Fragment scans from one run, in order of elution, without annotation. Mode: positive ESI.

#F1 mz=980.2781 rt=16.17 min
 mass/charge       height
=========================
    149.0443           85
    221.0842           65
    225.0429           53
    239.0948           41
    281.0512           52
    285.0100           40
    299.0620          100
    300.0627           36
    359.0284           85
    360.0288           46

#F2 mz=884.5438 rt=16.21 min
 mass/charge       height
=========================
    473.1979           21
    474.2058           16
    517.2245           11
    533.2194           46
    545.2194          100
    546.2277            9
    547.2349           61
    574.2217            9
    605.2409           52
    606.2485           37

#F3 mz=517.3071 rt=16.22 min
 mass/charge       height
=========================
    105.9827            6
    120.0446            6
    171.0215           18
    199.0162           16
    255.0785           14
    293.0604           40
    349.1223          100
    349.1656            7
    365.0836            7
    405.1859           79

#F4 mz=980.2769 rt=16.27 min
 mass/charge       height
=========================
    149.0448          100
    221.0848           66
    225.0432           59
    281.0523           40
    285.0109           38
    299.0623           85
    300.0630           39
    359.0292           65
    360.0291           49
    361.0272           38

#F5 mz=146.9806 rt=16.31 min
 mass/charge       height
=========================
     64.9271          100
     79.0541            4
    105.9537            8
    123.9643           11

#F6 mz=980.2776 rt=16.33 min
 mass/charge       height
=========================
    149.0446           89
    221.0844           66
    225.0430           58
    239.0949           50
    281.0513           51
    285.0099           46
    299.0618          100
    300.0624           45
    359.0279           86
    360.0280           45

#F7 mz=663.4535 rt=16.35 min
 mass/charge       height
=========================
    327.0776            4
    383.1405           12
    439.2029           52
    495.2649          100
    551.3267           11

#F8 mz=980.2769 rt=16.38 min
 mass/charge       height
=========================
    149.0448           75
    221.0846           60
    225.0431           52
    239.0951           45
    281.0515           50
    285.0100           42
    299.0620          100
    344.9762           36
    355.0695           37
    359.0281           92

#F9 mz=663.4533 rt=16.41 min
 mass/charge       height
=========================
    327.0765            3
    383.1406           14
    439.2031           51
    495.2651          100
    551.3280           11
    663.4610            3

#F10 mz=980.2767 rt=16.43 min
 mass/charge       height
=========================
    149.0447           97
    221.0845           76
    225.0430           60
    239.0950           50
    281.0512           53
    285.0099           45
    299.0619          100
    300.0626           41
    359.0278           82
    360.0281           46

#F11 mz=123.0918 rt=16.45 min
 mass/charge       height
=========================
     55.0541            5
     65.0384            2
     67.0415            5
     67.0540            3
     79.0540            4
     80.0491            3
     80.0573            5
     81.0696            2
     82.0649           32
    123.0914          100

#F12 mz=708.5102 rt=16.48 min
 mass/charge       height
=========================
     89.0607            4
    133.0879            2
    383.1470            5
    439.2109           24
    495.1481            3
    495.1880            3
    495.2736          100
    551.3373           37
    607.4011            7

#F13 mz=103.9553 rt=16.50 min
 mass/charge       height
=========================
     58.0650           23
     60.0806          100
     62.9289           58
     74.0130            5

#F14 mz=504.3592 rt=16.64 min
 mass/charge       height
=========================
     74.0960            6
    235.0512           11
    291.1140           44
    347.1762          100
    347.2256            3
    403.2399            9

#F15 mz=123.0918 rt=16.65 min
 mass/charge       height
=========================
     55.0541            5
     65.0385            2
     67.0414            6
     67.0540            2
     79.0539            5
     80.0492            2
     80.0574            7
     81.0696            3
     82.0649           33
    123.0914          100

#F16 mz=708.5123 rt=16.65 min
 mass/charge       height
=========================
     89.0608            3
    383.1469            5
    439.2110           24
    495.1481            3
    495.1887            3
    495.2738          100
    551.3375           38
    607.4012            7

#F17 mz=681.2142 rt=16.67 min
 mass/charge       height
=========================
    439.2017            3
    440.2055            6
    494.1523            4
    495.2653           10
    496.2679           24
    520.1308          100
    552.3309           10
    622.1981            4
    649.1871            3
    681.2097            8

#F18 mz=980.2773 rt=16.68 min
 mass/charge       height
=========================
    149.0451          100
    221.0850           68
    225.0435           62
    239.0958           51
    281.0524           47
    299.0628           89
    300.0639           50
    301.0612           47
    359.0293           65
    360.0300           45

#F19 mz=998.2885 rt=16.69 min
 mass/charge       height
=========================
    149.0448           35
    223.0641           19
    225.0431           20
    268.9782           29
    281.0515           34
    285.0102          100
    299.0622           70
    341.0181           34
    355.0698           94
    359.0283           94

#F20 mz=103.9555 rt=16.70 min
 mass/charge       height
=========================
     58.0649           21
     60.0806          100
     62.9289           38
     83.9814            4

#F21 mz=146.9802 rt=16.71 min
 mass/charge       height
=========================
     64.9274          100
     79.0544            4
    105.9542           13
    123.9649            7

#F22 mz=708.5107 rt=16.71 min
 mass/charge       height
=========================
     89.0609            2
    383.1475            5
    439.2110           25
    495.1475            2
    495.1890            3
    495.2739          100
    551.3377           39
    607.4005            6

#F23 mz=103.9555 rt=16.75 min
 mass/charge       height
=========================
     58.0653           30
     60.0810          100
     62.9293           38

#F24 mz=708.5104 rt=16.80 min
 mass/charge       height
=========================
     89.0608            3
    383.1478            5
    439.2108           24
    495.1483            2
    495.1884            3
    495.2738          100
    551.3375           38
    607.4008            6

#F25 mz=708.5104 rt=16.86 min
 mass/charge       height
=========================
     89.0608            3
    383.1478            4
    439.2112           23
    495.1496            2
    495.1884            3
    495.2740          100
    551.3378           39
    607.4014            6

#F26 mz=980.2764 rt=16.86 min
 mass/charge       height
=========================
    149.0448           89
    221.0845           71
    225.0431           59
    239.0949           46
    281.0512           55
    285.0098           50
    299.0618          100
    300.0623           42
    359.0277           85
    360.0280           47

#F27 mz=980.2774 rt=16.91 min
 mass/charge       height
=========================
    149.0448           86
    221.0845           65
    225.0431           52
    239.0950           47
    281.0514           52
    285.0098           47
    299.0617          100
    300.0623           43
    359.0276           81
    360.0277           45

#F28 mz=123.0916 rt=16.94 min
 mass/charge       height
=========================
     55.0541            4
     67.0415            5
     67.0541            3
     79.0541            4
     80.0492            3
     80.0575            7
     81.0697            3
     82.0650           34
    108.0763            2
    123.0916          100

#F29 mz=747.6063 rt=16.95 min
 mass/charge       height
=========================
     89.0608           41
     95.0868           51
    107.0872           27
    109.1026           45
    121.1028           29
    123.1184           28
    135.1188           29
    149.1347           24
    151.0776          100
    203.1102           36

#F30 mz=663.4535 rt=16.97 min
 mass/charge       height
=========================
    327.0784            4
    383.1406           11
    439.2026           45
    495.2646          100
    551.3266           13
    663.4619            2

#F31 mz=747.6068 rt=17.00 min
 mass/charge       height
=========================
     89.0608           40
     95.0867           59
    107.0869           30
    109.1027           41
    121.1029           30
    123.1184           26
    147.1192           23
    149.1349           24
    151.0776          100
    203.1102           25

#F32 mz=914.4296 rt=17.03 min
 mass/charge       height
=========================
    119.0853          100
    120.0888           19
    223.0525            8
    226.9873           20
    263.0837           13
    341.1304           13
    539.1763            8
    556.1729            7
    674.2508            7
    870.3772           12

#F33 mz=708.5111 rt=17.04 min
 mass/charge       height
=========================
    383.1472            6
    439.2110           24
    495.1485            2
    495.1884            3
    495.2739          100
    551.3376           41
    607.4016            7

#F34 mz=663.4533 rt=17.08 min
 mass/charge       height
=========================
    327.0799            3
    383.1404           17
    439.2028           54
    495.2651          100
    551.3273           13

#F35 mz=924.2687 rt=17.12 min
 mass/charge       height
=========================
    149.0448           31
    223.0637           20
    225.0433           22
    268.9785           27
    281.0513           30
    285.0101           95
    299.0621           61
    341.0179           40
    355.0697          100
    359.0284           86

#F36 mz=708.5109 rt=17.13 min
 mass/charge       height
=========================
    383.1435            2
    439.2107           14
    440.2148           19
    495.2745           45
    496.1896            3
    496.2780          100
    551.3386           12
    552.3419           42
    608.4039            8

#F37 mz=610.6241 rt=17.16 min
 mass/charge       height
=========================
    281.2963           26
    282.2804           99
    299.3068           24
    309.3277           24
    310.3118          100
    326.3061            2
    327.3382           22

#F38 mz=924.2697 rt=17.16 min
 mass/charge       height
=========================
    149.0450           32
    223.0642           20
    225.0434           24
    268.9788           27
    281.0520           34
    285.0105          100
    299.0624           62
    341.0187           36
    355.0703           99
    359.0290           90

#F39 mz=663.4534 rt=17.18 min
 mass/charge       height
=========================
    327.0784            3
    383.1406           15
    439.2025           46
    495.2649          100
    551.3275           12
    663.4567            3

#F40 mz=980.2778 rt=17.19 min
 mass/charge       height
=========================
    149.0447           72
    221.0845           62
    225.0430           56
    239.0950           40
    281.0513           51
    285.0099           47
    299.0618          100
    341.0172           36
    355.0693           36
    359.0278           95

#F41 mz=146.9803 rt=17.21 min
 mass/charge       height
=========================
     64.9270          100
     79.0540            4
    105.9536           12
    123.9642            7

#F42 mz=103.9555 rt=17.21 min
 mass/charge       height
=========================
     58.0649           24
     59.0728            4
     60.0806          100
     62.9288           30

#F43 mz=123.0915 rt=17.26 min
 mass/charge       height
=========================
     55.0541            4
     67.0415            5
     67.0540            2
     79.0541            4
     80.0492            2
     80.0574            7
     81.0697            3
     82.0649           31
    108.0761            2
    123.0915          100

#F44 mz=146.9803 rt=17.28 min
 mass/charge       height
=========================
     64.9271          100
     79.0540            5
    105.9536           13
    123.9642            6
    132.0682            2

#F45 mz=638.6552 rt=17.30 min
 mass/charge       height
=========================
    281.2963            5
    282.2802           20
    299.3066            5
    309.3275           25
    310.3115          100
    327.3377           28

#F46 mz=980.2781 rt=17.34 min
 mass/charge       height
=========================
    149.0447           69
    221.0844           59
    225.0429           52
    239.0949           43
    281.0511           47
    285.0096           39
    299.0616          100
    341.0170           34
    355.0688           35
    359.0274           86

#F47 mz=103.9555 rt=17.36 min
 mass/charge       height
=========================
     58.0654           25
     60.0810          100
     62.9293           27
     68.0655            4

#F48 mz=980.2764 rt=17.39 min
 mass/charge       height
=========================
    149.0450           97
    221.0851           67
    225.0439           60
    239.0957           53
    281.0525           42
    299.0628          100
    300.0638           51
    359.0295           55
    360.0297           45
    361.0272           48

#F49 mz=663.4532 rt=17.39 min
 mass/charge       height
=========================
    327.0784            3
    383.1399           13
    439.2024           47
    495.2649          100
    551.3273           12
    663.4562            2

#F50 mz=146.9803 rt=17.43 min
 mass/charge       height
=========================
     64.9269          100
     79.0539            5
    105.9534            8
    123.9641           12

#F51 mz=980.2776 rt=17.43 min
 mass/charge       height
=========================
    149.0449           74
    221.0846           67
    225.0432           49
    239.0952           47
    281.0515           54
    285.0100           47
    299.0620          100
    341.0172           36
    355.0694           36
    359.0279           95

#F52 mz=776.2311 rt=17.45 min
 mass/charge       height
=========================
    149.0450           30
    223.0640           39
    225.0430           20
    268.9785           27
    281.0513           39
    285.0098           94
    299.0619           75
    341.0173           30
    355.0693          100
    359.0277           78

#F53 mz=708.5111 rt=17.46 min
 mass/charge       height
=========================
    383.1503            5
    439.2140           24
    495.1521            3
    495.1895            5
    495.2777          100
    551.3415           40
    607.4056            7

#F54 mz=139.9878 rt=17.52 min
 mass/charge       height
=========================
     55.0545           22
     57.0702            5
     57.9351            2
     58.0653            2
     59.9305          100
     83.0859            4
    100.9575            6
    118.9681           22

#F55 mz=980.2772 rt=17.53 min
 mass/charge       height
=========================
    149.0449           74
    221.0847           64
    225.0432           53
    239.0951           49
    281.0517           53
    285.0100           43
    299.0619          100
    341.0177           41
    355.0690           39
    359.0279           87

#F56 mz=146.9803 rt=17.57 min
 mass/charge       height
=========================
     64.9270          100
     79.0540            4
    105.9536            8
    123.9642           12

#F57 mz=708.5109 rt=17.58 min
 mass/charge       height
=========================
    383.1477            5
    439.2109           25
    495.1486            2
    495.1879            3
    495.2737          100
    551.3375           40
    607.4005            6

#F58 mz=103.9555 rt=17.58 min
 mass/charge       height
=========================
     58.0650           24
     60.0806          100
     62.9288           29

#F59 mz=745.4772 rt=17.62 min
 mass/charge       height
=========================
     93.0711           11
     95.0868           20
    107.0862            6
    109.1024            7
    119.0871            5
    121.1022            8
    148.9996          100
    465.2470            6
    597.4965            7
    619.4783            6

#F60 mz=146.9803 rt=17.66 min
 mass/charge       height
=========================
     64.9271          100
     79.0540            4
    105.9536            8
    123.9642           10

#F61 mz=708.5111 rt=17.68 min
 mass/charge       height
=========================
    383.1476            4
    439.2111           27
    495.1487            2
    495.1878            3
    495.2737          100
    551.3375           39
    607.4021            7

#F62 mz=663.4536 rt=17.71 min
 mass/charge       height
=========================
    327.0779            3
    383.1404           13
    439.1351            3
    439.2030           53
    495.2652          100
    551.3264           12
    663.4632            4

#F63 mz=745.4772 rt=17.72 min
 mass/charge       height
=========================
     93.0711           14
     95.0867           16
    107.0870            7
    109.1020            7
    121.1024            9
    135.1190            6
    148.9995          100
    465.2427            8
    467.2619            7
    619.4789            7

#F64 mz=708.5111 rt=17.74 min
 mass/charge       height
=========================
    383.1475            5
    439.2110           27
    495.1481            2
    495.1883            3
    495.2739          100
    551.3377           39
    607.4012            7

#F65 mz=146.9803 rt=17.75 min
 mass/charge       height
=========================
     64.9275          100
     79.0545            4
    105.9543            8
    123.9650           11

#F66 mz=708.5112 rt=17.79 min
 mass/charge       height
=========================
    172.0326            4
    439.2096            9
    440.2147           24
    441.2158           14
    495.2747           19
    496.2778           76
    497.2807          100
    552.3401           30
    553.3442           44
    609.4092           10

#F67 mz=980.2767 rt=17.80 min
 mass/charge       height
=========================
    149.0448           69
    221.0846           64
    225.0431           52
    239.0951           45
    281.0515           54
    285.0101           47
    299.0620          100
    341.0175           35
    344.9759           35
    359.0279           93

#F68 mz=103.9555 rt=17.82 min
 mass/charge       height
=========================
     58.0649           23
     60.0807          100
     62.9289           29
     74.0252            5

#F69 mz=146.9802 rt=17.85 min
 mass/charge       height
=========================
     64.9270          100
     79.0540            4
    105.9536           12
    123.9642            6

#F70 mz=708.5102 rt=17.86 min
 mass/charge       height
=========================
    383.1474            5
    439.2108           24
    495.1480            3
    495.1885            3
    495.2737          100
    551.3375           40
    607.4006            7

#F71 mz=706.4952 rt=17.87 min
 mass/charge       height
=========================
    383.1478            5
    439.2109           26
    495.1482            3
    495.1885            3
    495.2739          100
    551.3378           34
    607.4007            5

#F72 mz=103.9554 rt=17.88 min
 mass/charge       height
=========================
     58.0650           25
     60.0806          100
     62.9289           31

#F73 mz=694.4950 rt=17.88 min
 mass/charge       height
=========================
    383.1404            5
    439.2031           25
    495.2653          100
    551.3274           36
    607.3902            7

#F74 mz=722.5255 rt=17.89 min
 mass/charge       height
=========================
     89.0607           14
    133.0876            6
    383.1426            5
    439.2108           29
    495.2742          100
    511.2677           12
    551.3377           38
    551.5120            5
    567.3327            5
    607.4002            6

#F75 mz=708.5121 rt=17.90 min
 mass/charge       height
=========================
    383.1478            4
    439.2109           22
    495.1482            2
    495.1889            4
    495.2739          100
    496.2773            2
    497.2800            3
    551.3377           39
    607.4011            8

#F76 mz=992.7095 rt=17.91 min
 mass/charge       height
=========================
    383.1400            5
    439.2025           25
    495.2651          100
    551.3275           38
    607.3895            6

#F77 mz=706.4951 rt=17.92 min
 mass/charge       height
=========================
    383.1412            5
    439.2031           27
    495.2653          100
    551.3272           34
    607.3894            6

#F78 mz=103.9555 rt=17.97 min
 mass/charge       height
=========================
     58.0649           14
     60.0806          100
     62.9288           30
    102.0390            4

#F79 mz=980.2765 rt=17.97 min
 mass/charge       height
=========================
    149.0446           75
    221.0844           62
    225.0430           50
    239.0948           48
    281.0513           52
    285.0098           42
    299.0616          100
    341.0173           38
    355.0688           38
    359.0276           93

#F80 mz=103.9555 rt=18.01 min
 mass/charge       height
=========================
     58.0649           19
     59.0728            6
     60.0806          100
     62.9288           30

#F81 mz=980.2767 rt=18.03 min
 mass/charge       height
=========================
    149.0445           82
    221.0843           60
    225.0428           51
    239.0947           51
    281.0512           47
    285.0097           45
    299.0616          100
    300.0620           43
    359.0276           86
    360.0280           45

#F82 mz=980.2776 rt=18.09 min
 mass/charge       height
=========================
    149.0448           79
    221.0847           64
    225.0431           51
    239.0951           44
    281.0515           45
    285.0099           47
    299.0619          100
    341.0178           35
    355.0698           36
    359.0280           94

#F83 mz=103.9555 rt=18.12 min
 mass/charge       height
=========================
     58.0651           18
     60.0806          100
     62.9289           35

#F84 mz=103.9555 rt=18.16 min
 mass/charge       height
=========================
     58.0649           23
     59.0728            6
     60.0805          100
     62.9287           56

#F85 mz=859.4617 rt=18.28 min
 mass/charge       height
=========================
    198.9634           15
    240.9746            4
    268.9692            8
    301.2104           13
    323.1944           16
    327.0109           18
    581.2355           78
    603.2195          100
    705.4672            4
    859.4586           54

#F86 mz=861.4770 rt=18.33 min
 mass/charge       height
=========================
    198.9658            2
    270.9883           15
    288.9991            3
    301.2145            7
    323.1984            7
    329.0303           18
    583.2571           86
    605.2416          100
    793.6033            3
    861.4820           66

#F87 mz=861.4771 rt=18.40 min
 mass/charge       height
=========================
    270.9855           16
    288.9970            3
    301.2112            7
    323.1954            7
    329.0273           17
    503.2963            2
    583.2520           82
    605.2363          100
    793.5978            2
    861.4775           60

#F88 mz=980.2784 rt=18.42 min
 mass/charge       height
=========================
    149.0449           78
    221.0849           68
    225.0434           52
    239.0955           49
    281.0522           55
    285.0105           42
    299.0625          100
    344.9767           37
    355.0704           35
    359.0288           87

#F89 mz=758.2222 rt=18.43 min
 mass/charge       height
=========================
    149.0448           63
    221.0846           31
    225.0430           26
    239.0947           24
    281.0513           55
    285.0096           22
    299.0617          100
    341.0176           26
    344.9753           38
    359.0278           58

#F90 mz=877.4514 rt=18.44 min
 mass/charge       height
=========================
    115.0810            4
    119.8503            5
    170.1528            5
    344.9991            6
    583.2552           14
    599.2261           72
    621.2130          100
    877.4536           90

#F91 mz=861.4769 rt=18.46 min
 mass/charge       height
=========================
    184.0733            2
    270.9858           16
    288.9968            3
    301.2116            7
    323.1955            7
    329.0276           18
    339.2893            2
    583.2515           83
    605.2357          100
    861.4742           62

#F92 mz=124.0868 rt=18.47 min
 mass/charge       height
=========================
     53.0385           10
     66.0337           10
     80.0494            6
     83.0603           82
    107.0603           11
    124.0869          100

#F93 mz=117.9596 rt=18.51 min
 mass/charge       height
=========================
     58.0650          100
     59.0728           63
     59.9301            4
     76.9328            8
     94.9434            3

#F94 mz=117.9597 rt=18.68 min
 mass/charge       height
=========================
     58.0654          100
     59.0732           61
     59.9305            6
     76.9333           12
     94.9440            6

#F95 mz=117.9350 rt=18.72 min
 mass/charge       height
=========================
     58.0649          100
     59.0727           63
     59.9300            8
     72.9369            2
     76.9327           17
     94.9433            8

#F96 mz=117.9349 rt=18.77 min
 mass/charge       height
=========================
     58.0649          100
     59.0727           64
     59.9300           10
     72.9368            2
     76.9327           20
     94.9432           10

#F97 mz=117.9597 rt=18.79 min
 mass/charge       height
=========================
     58.0650          100
     59.0728           63
     59.9301           10
     72.9369            2
     76.9328           19
     94.9433            9

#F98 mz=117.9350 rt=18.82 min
 mass/charge       height
=========================
     57.9351            2
     58.0654          100
     59.0732           59
     59.9305           11
     72.9374            2
     76.9333           23
     94.9440            9

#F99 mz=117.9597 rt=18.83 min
 mass/charge       height
=========================
     57.9347            2
     58.0650          100
     59.0728           61
     59.9301           10
     72.9369            2
     76.9328           18
     94.9434            9

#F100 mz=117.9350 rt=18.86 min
 mass/charge       height
=========================
     57.9350            3
     58.0653          100
     59.0732           64
     59.9304           11
     72.9374            2
     76.9332           24
     94.9439            9

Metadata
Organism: Piper
Mass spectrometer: Orbitrap ID-X
Preparation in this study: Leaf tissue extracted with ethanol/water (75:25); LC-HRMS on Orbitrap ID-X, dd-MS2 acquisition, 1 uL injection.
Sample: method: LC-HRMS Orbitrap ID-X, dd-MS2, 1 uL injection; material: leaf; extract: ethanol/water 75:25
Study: Piper Plants LC-HRMS Screening
